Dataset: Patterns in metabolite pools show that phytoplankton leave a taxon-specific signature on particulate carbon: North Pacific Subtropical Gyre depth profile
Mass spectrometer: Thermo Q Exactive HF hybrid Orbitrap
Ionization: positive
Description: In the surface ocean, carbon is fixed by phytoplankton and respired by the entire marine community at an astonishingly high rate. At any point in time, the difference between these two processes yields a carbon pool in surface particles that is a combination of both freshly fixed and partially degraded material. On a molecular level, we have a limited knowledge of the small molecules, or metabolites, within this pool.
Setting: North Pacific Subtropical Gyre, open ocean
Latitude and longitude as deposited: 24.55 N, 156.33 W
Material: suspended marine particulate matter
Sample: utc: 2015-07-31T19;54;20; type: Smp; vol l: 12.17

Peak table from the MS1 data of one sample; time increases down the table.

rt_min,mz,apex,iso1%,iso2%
14.44,559.518,9.5e4,37,-
14.53,92.038,9.4e4,-,-
14.54,123.046,4.9e4,-,-
14.63,123.046,4.2e4,-,-
14.77,610.185,5.7e4,52,36
14.80,565.567,6.3e5,38,8
14.80,571.575,1.1e5,43,-
14.80,610.625,6.9e4,39,-
14.81,587.549,1.0e5,42,10
14.91,663.454,3.1e5,44,11
14.91,680.481,1.4e5,44,10
14.92,708.512,1.3e5,45,10
15.13,593.599,1.4e5,-,-
15.16,594.602,5.3e4,25,-
15.23,100.113,4.6e5,-,-
15.24,215.090,9.6e4,-,-
15.24,216.096,5.5e4,-,-
15.28,111.021,1.6e5,-,-
15.28,95.061,7.9e4,-,-
15.54,111.021,1.3e5,-,-
15.56,111.020,1.2e5,-,-
15.69,111.021,1.2e5,-,-
15.74,111.021,1.1e5,-,-
15.86,111.021,1.2e5,-,-
15.93,111.021,1.1e5,-,-
16.12,111.021,1.0e5,-,-
16.59,182.033,5.6e4,-,-
16.84,111.021,1.0e5,-,-
16.85,247.167,6.1e4,-,-
17.00,102.128,6.5e4,-,-
17.05,123.092,7.2e4,-,-
17.15,94.066,1.9e5,7,-
17.22,111.021,1.0e5,-,-
17.48,111.021,1.3e5,-,-
17.61,111.021,2.2e5,-,-
17.62,95.044,1.9e5,-,-
17.64,94.546,1.7e5,-,-
17.64,114.559,7.1e5,-,-
17.64,192.062,1.2e5,-,-
17.64,94.547,1.1e5,-,-
17.65,111.021,2.3e5,-,-
17.66,200.147,2.2e5,-,-
17.67,132.531,2.5e5,-,-
17.67,115.059,9.7e4,-,-
17.68,225.196,8.1e4,-,-
17.69,115.557,1.1e5,-,-
17.69,181.015,1.1e5,-,-
17.69,112.018,9.5e4,-,-
17.69,115.060,7.7e4,-,-
17.72,132.035,7.3e4,-,-
17.74,210.088,4.4e4,-,-
17.77,118.087,5.3e4,-,-
17.78,162.043,2.3e5,-,-
17.83,329.157,4.5e4,-,-
17.89,249.111,5.5e4,-,-
17.93,104.107,4.2e4,-,-
17.95,144.982,5.7e5,4,46
17.95,217.105,9.9e4,-,-
17.95,387.199,6.5e4,19,-
17.95,226.035,5.0e4,-,-
17.95,445.241,4.8e4,-,-
17.97,124.445,5.0e4,-,-
17.98,140.058,4.7e5,-,-
17.98,159.067,3.0e5,-,-
17.98,100.076,2.4e5,-,-
17.98,151.098,1.0e5,-,-
17.98,222.648,7.3e4,-,-
17.98,173.082,5.9e4,-,-
17.98,125.084,7.0e5,-,-
17.98,112.063,4.1e5,-,-
